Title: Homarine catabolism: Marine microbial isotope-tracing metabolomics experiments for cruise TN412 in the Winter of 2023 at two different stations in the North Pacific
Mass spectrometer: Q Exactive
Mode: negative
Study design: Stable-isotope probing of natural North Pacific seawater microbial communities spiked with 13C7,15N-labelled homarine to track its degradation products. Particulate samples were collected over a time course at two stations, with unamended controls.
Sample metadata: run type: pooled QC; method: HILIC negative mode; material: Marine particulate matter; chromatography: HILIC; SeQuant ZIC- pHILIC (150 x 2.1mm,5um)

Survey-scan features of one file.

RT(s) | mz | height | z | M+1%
1313 | 96.056 | 1.9e5 | - | -
1313 | 108.056 | 1.9e5 | - | -
1313 | 120.019 | 1.9e5 | - | -
1313 | 135.055 | 1.8e5 | - | -
1313 | 117.020 | 1.6e5 | - | -
1313 | 179.057 | 1.6e5 | - | -
1313 | 178.061 | 1.6e5 | - | -
1313 | 127.050 | 1.5e5 | - | -
1313 | 135.030 | 1.5e5 | - | -
1313 | 191.057 | 1.5e5 | - | -
1313 | 173.083 | 1.5e5 | - | -
1313 | 94.004 | 1.4e5 | - | -
1313 | 201.078 | 1.4e5 | - | -
1313 | 161.082 | 1.4e5 | - | -
1313 | 216.089 | 1.4e5 | - | -
1313 | 151.050 | 1.3e5 | - | -
1313 | 184.062 | 1.3e5 | - | -
1313 | 112.039 | 1.3e5 | - | -
1313 | 164.082 | 1.3e5 | - | -
1313 | 188.057 | 1.3e5 | - | -
1313 | 147.030 | 1.3e5 | - | -
1313 | 193.073 | 1.2e5 | - | -
1313 | 94.040 | 1.2e5 | - | -
1313 | 72.008 | 1.2e5 | - | -
1313 | 154.061 | 1.2e5 | - | -
1313 | 160.062 | 1.2e5 | - | -
1313 | 126.030 | 1.1e5 | - | -
1313 | 72.992 | 1.1e5 | - | -
1313 | 180.077 | 1.1e5 | - | -
1313 | 100.003 | 1.0e5 | - | -
1313 | 153.030 | 1.0e5 | - | -
1313 | 159.030 | 9.9e4 | - | -
1313 | 176.057 | 9.4e4 | - | -
1313 | 191.093 | 9.3e4 | - | -
1313 | 162.078 | 9.1e4 | - | -
1313 | 204.089 | 9.0e4 | - | -
1313 | 123.030 | 8.7e4 | - | -
1313 | 230.105 | 8.3e4 | - | -
1313 | 169.051 | 8.3e4 | - | -
1313 | 210.078 | 8.1e4 | - | -
1313 | 190.062 | 7.7e4 | - | -
1313 | 172.051 | 7.5e4 | - | -
1313 | 143.035 | 7.4e4 | - | -
1313 | 199.062 | 7.2e4 | - | -
1313 | 85.003 | 7.1e4 | - | -
1313 | 219.088 | 7.1e4 | - | -
1313 | 155.035 | 6.8e4 | - | -
1313 | 137.071 | 6.7e4 | - | -
1313 | 168.041 | 6.6e4 | - | -
1313 | 211.073 | 6.4e4 | - | -
1313 | 218.068 | 6.4e4 | - | -
1313 | 217.073 | 6.3e4 | - | -
1313 | 199.073 | 6.3e4 | - | -
1313 | 182.056 | 6.2e4 | - | -
1313 | 188.094 | 6.2e4 | - | -
1313 | 220.084 | 6.0e4 | - | -
1313 | 226.073 | 6.0e4 | - | -
1313 | 141.066 | 5.9e4 | - | -
1313 | 96.019 | 5.9e4 | - | -
1313 | 225.089 | 5.4e4 | - | -
1313 | 149.082 | 4.8e4 | - | -
1313 | 146.024 | 4.4e4 | - | -
1313 | 119.024 | 3.1e5 | - | -
1313 | 202.073 | 2.2e5 | - | -
1313 | 146.035 | 2.2e5 | - | -
1313 | 198.078 | 1.6e5 | - | -
1313 | 158.046 | 1.3e5 | - | -
1313 | 174.067 | 1.2e5 | - | -
1313 | 142.040 | 1.1e5 | - | -
1313 | 115.029 | 1.1e5 | - | -
1313 | 155.045 | 6.2e4 | - | -
1313 | 243.100 | 5.8e4 | - | -
1313 | 215.069 | 4.4e4 | - | -
1313 | 78.918 | 4.0e4 | - | -
1313 | 240.089 | 3.9e4 | - | -
1313 | 129.045 | 3.7e4 | - | -
1314 | 95.979 | 3.8e4 | - | -
1315 | 76.990 | 3.3e5 | - | -
1317 | 61.027 | 7.9e4 | - | -
1318 | 102.055 | 4.1e4 | - | -
1322 | 187.958 | 5.2e4 | - | -
1322 | 135.982 | 3.9e4 | - | -
1323 | 255.923 | 4.3e4 | - | -
1324 | 283.637 | 4.0e4 | - | -
1326 | 157.011 | 4.8e4 | - | -
1326 | 129.055 | 4.5e4 | - | -
1327 | 174.974 | 4.7e4 | - | -
1329 | 119.024 | 2.8e5 | - | -
1329 | 89.013 | 2.2e5 | - | -
1330 | 175.062 | 4.3e5 | - | -
1330 | 162.067 | 3.7e5 | 1 | 12
1330 | 160.051 | 2.7e5 | - | -
1330 | 144.056 | 2.5e5 | - | -
1330 | 94.029 | 2.1e5 | - | -
1330 | 146.071 | 2.1e5 | - | -
1330 | 172.062 | 2.0e5 | - | -
1330 | 216.089 | 1.3e5 | - | -
1330 | 214.081 | 1.1e5 | - | -
1330 | 148.062 | 5.6e4 | - | -
1330 | 188.094 | 5.0e4 | - | -
1330 | 126.019 | 5.0e4 | - | -
1330 | 199.073 | 4.7e4 | - | -
1330 | 170.072 | 4.5e4 | - | -
1330 | 167.045 | 4.4e4 | - | -
1330 | 134.054 | 4.0e4 | - | -
1330 | 61.017 | 2.7e5 | - | -
1330 | 182.057 | 7.4e4 | - | -
1330 | 108.032 | 4.7e4 | - | -
1330 | 230.967 | 3.9e4 | - | -
1331 | 171.067 | 3.9e5 | - | -
1331 | 98.024 | 3.9e5 | - | -
1331 | 161.046 | 2.5e5 | - | -
1331 | 177.078 | 2.4e5 | - | -
1331 | 146.035 | 2.2e5 | - | -
1331 | 61.017 | 1.9e5 | - | -
1331 | 150.030 | 1.9e5 | - | -
1331 | 202.073 | 1.9e5 | - | -
1331 | 123.019 | 1.8e5 | - | -
1331 | 98.035 | 1.7e5 | - | -
1331 | 228.089 | 1.3e5 | - | -
1331 | 107.037 | 9.6e4 | - | -
1331 | 123.030 | 7.4e4 | - | -
1331 | 69.016 | 6.6e4 | - | -
1331 | 168.041 | 6.5e4 | - | -
1331 | 164.057 | 5.8e4 | - | -
1331 | 132.039 | 5.2e4 | - | -
1331 | 144.019 | 4.8e4 | - | -
1331 | 194.057 | 4.7e4 | - | -
1331 | 226.915 | 4.4e4 | - | -
1331 | 261.912 | 4.3e4 | - | -
1331 | 124.047 | 4.2e4 | - | -
1331 | 267.100 | 4.1e4 | - | -
1331 | 246.100 | 4.0e4 | - | -
1331 | 174.041 | 3.9e4 | - | -
1332 | 186.078 | 2.7e5 | - | -
1332 | 173.083 | 1.8e5 | - | -
1332 | 174.067 | 1.5e5 | - | -
1332 | 151.050 | 1.4e5 | - | -
1332 | 84.027 | 1.1e5 | - | -
1332 | 84.044 | 9.5e4 | - | -
1332 | 200.057 | 9.4e4 | - | -
1332 | 199.062 | 8.3e4 | - | -
1332 | 232.084 | 7.3e4 | - | -
1332 | 139.062 | 6.6e4 | - | -
1332 | 96.044 | 6.1e4 | - | -
1332 | 101.034 | 6.1e4 | - | -
1332 | 215.069 | 5.0e4 | - | -
1332 | 178.073 | 4.9e4 | - | -
1332 | 61.009 | 4.8e4 | - | -
1332 | 109.003 | 4.6e4 | - | -
1332 | 103.029 | 4.2e4 | - | -
1332 | 212.132 | 4.1e4 | - | -
1332 | 119.043 | 4.1e4 | - | -
1333 | 61.036 | 7.7e4 | - | -
1333 | 212.017 | 4.6e4 | - | -
1334 | 112.039 | 1.0e5 | - | -
1334 | 167.057 | 7.1e4 | - | -
1334 | 189.041 | 6.8e4 | - | -
1334 | 168.077 | 6.6e4 | - | -
1334 | 229.084 | 6.4e4 | - | -
1334 | 170.047 | 5.9e4 | - | -
1334 | 180.041 | 4.9e4 | - | -
1334 | 242.105 | 4.8e4 | - | -
1334 | 230.068 | 4.7e4 | - | -
1334 | 96.032 | 4.6e4 | - | -
1334 | 240.089 | 4.3e4 | - | -
1334 | 244.084 | 4.1e4 | - | -
1334 | 122.054 | 3.8e4 | - | -
1335 | 93.008 | 4.6e5 | - | -
1335 | 124.051 | 4.5e5 | - | -
1335 | 108.019 | 4.4e5 | - | -
1335 | 121.040 | 4.4e5 | - | -
1335 | 111.055 | 3.7e5 | - | -
1335 | 138.066 | 3.2e5 | - | -
1335 | 69.008 | 3.2e5 | - | -
1335 | 99.019 | 3.0e5 | - | -
1335 | 67.029 | 2.7e5 | - | -
1335 | 140.046 | 2.6e5 | - | -
1335 | 152.046 | 2.5e5 | - | -
1335 | 113.035 | 2.3e5 | - | -
1335 | 84.019 | 2.3e5 | - | -
1335 | 96.008 | 2.2e5 | - | -
1335 | 164.046 | 2.0e5 | - | -
1335 | 173.046 | 2.0e5 | - | -
1335 | 134.071 | 1.9e5 | - | -
1335 | 120.019 | 1.9e5 | - | -
1335 | 114.019 | 1.5e5 | - | -
1335 | 94.004 | 1.4e5 | - | -
1335 | 104.024 | 1.3e5 | - | -
1335 | 76.003 | 1.2e5 | - | -
1335 | 79.029 | 1.2e5 | - | -
1335 | 165.077 | 1.1e5 | - | -
1335 | 147.030 | 1.1e5 | - | -
1335 | 188.057 | 1.1e5 | - | -
1335 | 158.046 | 1.1e5 | - | -
1335 | 85.003 | 8.6e4 | - | -
1335 | 121.059 | 6.5e4 | - | -
1335 | 218.068 | 6.0e4 | - | -
1335 | 155.036 | 5.5e4 | - | -
1335 | 80.024 | 5.0e4 | - | -
1335 | 99.055 | 5.0e4 | - | -
1335 | 119.048 | 4.6e4 | - | -
1336 | 97.040 | 4.3e5 | - | -
1336 | 125.035 | 4.2e5 | - | -
1336 | 149.046 | 3.7e5 | - | -
1336 | 147.067 | 3.6e5 | - | -
1336 | 116.024 | 3.1e5 | - | -
1336 | 137.035 | 2.8e5 | - | -
1336 | 187.062 | 2.7e5 | - | -
1336 | 73.016 | 2.4e5 | - | -
1336 | 166.061 | 2.2e5 | - | -
1336 | 139.050 | 2.2e5 | - | -
1336 | 96.056 | 2.0e5 | - | -
1336 | 108.056 | 2.0e5 | - | -
1336 | 61.115 | 1.6e5 | - | -
1336 | 135.030 | 1.5e5 | - | -
1336 | 178.062 | 1.4e5 | - | -
1336 | 162.078 | 1.1e5 | - | -
1336 | 126.030 | 9.6e4 | - | -
1336 | 162.030 | 9.3e4 | - | -
1336 | 169.051 | 8.7e4 | - | -
1336 | 165.041 | 8.2e4 | - | -
1336 | 143.035 | 7.7e4 | - | -
1336 | 153.030 | 6.9e4 | - | -
1336 | 125.071 | 5.8e4 | - | -
1336 | 137.071 | 5.6e4 | - | -
1336 | 96.019 | 5.5e4 | - | -
1336 | 116.034 | 5.0e4 | - | -
1336 | 112.003 | 4.6e4 | - | -
1336 | 237.089 | 4.5e4 | - | -
1336 | 127.014 | 4.4e4 | - | -
1337 | 185.046 | 6.0e4 | - | -
1337 | 146.046 | 5.6e4 | - | -
1337 | 151.039 | 4.6e4 | - | -
1337 | 152.082 | 3.7e4 | - | -
1338 | 283.265 | 5.5e4 | - | -
1339 | 225.089 | 7.9e4 | - | -
1339 | 138.019 | 6.3e4 | - | -
1339 | 122.024 | 6.1e4 | - | -
1339 | 131.043 | 5.8e4 | - | -
1339 | 215.094 | 5.5e4 | - | -
1339 | 220.084 | 5.4e4 | - | -
1339 | 226.073 | 5.3e4 | - | -
1339 | 186.067 | 4.3e4 | - | -
1340 | 135.055 | 1.8e5 | - | -
1340 | 127.050 | 1.5e5 | - | -
1340 | 211.073 | 4.4e4 | - | -
1341 | 109.941 | 1.0e5 | - | -
1341 | 107.037 | 8.2e4 | - | -
1341 | 217.073 | 6.7e4 | - | -
1341 | 129.055 | 5.9e4 | - | -
1342 | 198.956 | 7.5e4 | - | -
1342 | 208.949 | 4.8e4 | - | -
1342 | 152.983 | 4.7e4 | - | -
1343 | 139.937 | 4.4e4 | - | -
1344 | 61.017 | 2.9e5 | - | -
1344 | 193.973 | 5.0e4 | - | -
1345 | 61.027 | 6.8e4 | - | -
1346 | 63.999 | 7.3e4 | - | -
1347 | 124.050 | 3.0e5 | - | -
1347 | 111.936 | 4.5e4 | - | -
1348 | 119.060 | 1.4e5 | - | -
1348 | 142.040 | 1.3e5 | - | -
1348 | 61.002 | 1.2e5 | - | -
1348 | 200.094 | 9.4e4 | - | -
1348 | 129.045 | 5.8e4 | - | -
1348 | 102.055 | 4.0e4 | - | -
1349 | 98.024 | 3.4e5 | - | -
1349 | 146.071 | 2.3e5 | - | -
1349 | 210.078 | 1.1e5 | - | -
1349 | 176.057 | 1.0e5 | - | -
1349 | 226.073 | 8.1e4 | - | -
1349 | 230.105 | 7.4e4 | - | -
1349 | 229.084 | 7.1e4 | - | -
1349 | 206.068 | 6.8e4 | - | -
1349 | 241.084 | 6.3e4 | - | -
1349 | 239.105 | 5.7e4 | - | -
1349 | 259.095 | 5.0e4 | - | -
1349 | 152.082 | 4.9e4 | - | -
1349 | 131.060 | 4.4e4 | - | -
1350 | 184.062 | 1.5e5 | - | -
1350 | 164.082 | 1.5e5 | - | -
1350 | 174.067 | 1.5e5 | - | -
1350 | 185.083 | 1.1e5 | - | -
1350 | 196.062 | 9.8e4 | - | -
1350 | 172.051 | 9.0e4 | - | -
1350 | 220.084 | 8.7e4 | - | -
1350 | 255.100 | 6.7e4 | - | -
1350 | 119.048 | 6.1e4 | - | -
1350 | 164.065 | 6.0e4 | - | -
1350 | 237.089 | 6.0e4 | - | -
1350 | 218.105 | 6.0e4 | - | -
1350 | 258.099 | 5.9e4 | - | -
1350 | 108.032 | 5.9e4 | - | -
1350 | 174.042 | 5.7e4 | - | -
1350 | 257.948 | 4.6e4 | - | -
1350 | 182.047 | 3.9e4 | - | -
1351 | 171.067 | 4.5e5 | 1 | 10
1351 | 162.067 | 4.2e5 | - | -
1351 | 147.067 | 3.8e5 | - | -
1351 | 187.062 | 3.4e5 | - | -
1351 | 116.024 | 3.3e5 | - | -
1351 | 189.078 | 3.2e5 | - | -
1351 | 133.040 | 3.1e5 | - | -
1351 | 186.078 | 2.9e5 | - | -
1351 | 89.013 | 2.9e5 | - | -
1351 | 172.062 | 2.8e5 | - | -
1351 | 173.046 | 2.7e5 | - | -
1351 | 144.056 | 2.6e5 | - | -
1351 | 177.078 | 2.6e5 | - | -
1351 | 139.050 | 2.5e5 | - | -
1351 | 94.029 | 2.4e5 | - | -
1351 | 202.073 | 2.4e5 | - | -
1351 | 198.078 | 2.0e5 | - | -
1351 | 173.083 | 1.9e5 | - | -
1351 | 201.078 | 1.8e5 | - | -
1351 | 151.062 | 1.7e5 | - | -
1351 | 135.067 | 1.5e5 | - | -
1351 | 110.024 | 1.4e5 | - | -
1351 | 156.056 | 1.3e5 | - | -
1351 | 203.093 | 1.2e5 | - | -
1351 | 199.062 | 1.1e5 | - | -
1351 | 228.089 | 1.1e5 | - | -
1351 | 174.078 | 1.1e5 | - | -
1351 | 169.051 | 1.1e5 | - | -
1351 | 191.093 | 1.1e5 | - | -
1351 | 180.077 | 1.0e5 | - | -
1351 | 181.073 | 9.8e4 | - | -
1351 | 200.057 | 9.8e4 | - | -
1351 | 232.084 | 9.7e4 | - | -
1351 | 207.088 | 9.7e4 | - | -
1351 | 155.035 | 8.7e4 | - | -
1351 | 217.073 | 8.6e4 | - | -
1351 | 192.077 | 8.0e4 | - | -
1351 | 96.044 | 8.0e4 | - | -
1351 | 148.062 | 7.9e4 | - | -
1351 | 141.066 | 7.7e4 | - | -
1351 | 242.105 | 6.9e4 | - | -
1351 | 128.034 | 6.8e4 | - | -
1351 | 215.094 | 6.5e4 | - | -
1351 | 213.089 | 6.0e4 | - | -
1351 | 170.047 | 5.9e4 | - | -
1351 | 211.073 | 5.4e4 | - | -
1351 | 246.100 | 5.4e4 | - | -
1351 | 176.065 | 5.2e4 | - | -
1351 | 167.045 | 5.2e4 | - | -
1351 | 257.116 | 5.2e4 | - | -
1351 | 139.014 | 5.0e4 | - | -
1352 | 97.040 | 4.4e5 | - | -
1352 | 111.055 | 4.1e5 | - | -
1352 | 138.066 | 3.7e5 | - | -
1352 | 216.089 | 2.4e5 | - | -
1352 | 134.071 | 2.1e5 | - | -
1352 | 108.056 | 2.1e5 | - | -
1352 | 96.056 | 2.0e5 | - | -
1352 | 190.073 | 2.0e5 | - | -
1352 | 94.004 | 2.0e5 | - | -
1352 | 73.016 | 1.8e5 | - | -
1352 | 117.020 | 1.7e5 | - | -
1352 | 193.073 | 1.5e5 | - | -
1352 | 160.062 | 1.3e5 | - | -
1352 | 158.046 | 1.3e5 | - | -
1352 | 72.008 | 1.1e5 | - | -
1352 | 94.040 | 1.1e5 | - | -
1352 | 117.045 | 1.1e5 | - | -
1352 | 189.041 | 1.0e5 | - | -
1352 | 155.045 | 9.2e4 | - | -
1352 | 119.035 | 8.8e4 | - | -
1352 | 219.088 | 8.5e4 | - | -
1352 | 162.078 | 8.3e4 | - | -
1352 | 168.077 | 8.1e4 | - | -
1352 | 84.044 | 8.0e4 | - | -
1352 | 243.100 | 7.6e4 | - | -
1352 | 230.068 | 7.3e4 | - | -
1352 | 146.046 | 7.3e4 | - | -
1352 | 178.073 | 6.3e4 | - | -
1352 | 96.032 | 6.1e4 | - | -
1352 | 125.071 | 5.9e4 | - | -
1352 | 186.067 | 5.8e4 | - | -
1352 | 197.083 | 5.0e4 | - | -
1352 | 165.066 | 4.4e4 | - | -
1352 | 173.977 | 4.4e4 | - | -
1352 | 267.100 | 4.0e4 | - | -
1353 | 165.077 | 1.4e5 | - | -
1353 | 149.082 | 4.8e4 | - | -
1353 | 78.918 | 4.1e4 | - | -
1354 | 225.089 | 1.0e5 | - | -
1354 | 147.056 | 9.1e4 | - | -
1354 | 103.029 | 6.1e4 | - | -
1354 | 209.068 | 6.0e4 | - | -
1354 | 184.007 | 5.8e4 | - | -
1354 | 124.059 | 3.7e4 | - | -
1355 | 61.001 | 4.2e5 | - | -
1356 | 61.027 | 7.9e4 | - | -
1356 | 186.933 | 5.7e4 | - | -
1356 | 91.012 | 3.9e4 | - | -
1357 | 137.940 | 2.2e5 | - | -
1357 | 183.067 | 9.5e4 | - | -
1357 | 111.936 | 5.7e4 | - | -
1357 | 234.099 | 5.0e4 | - | -
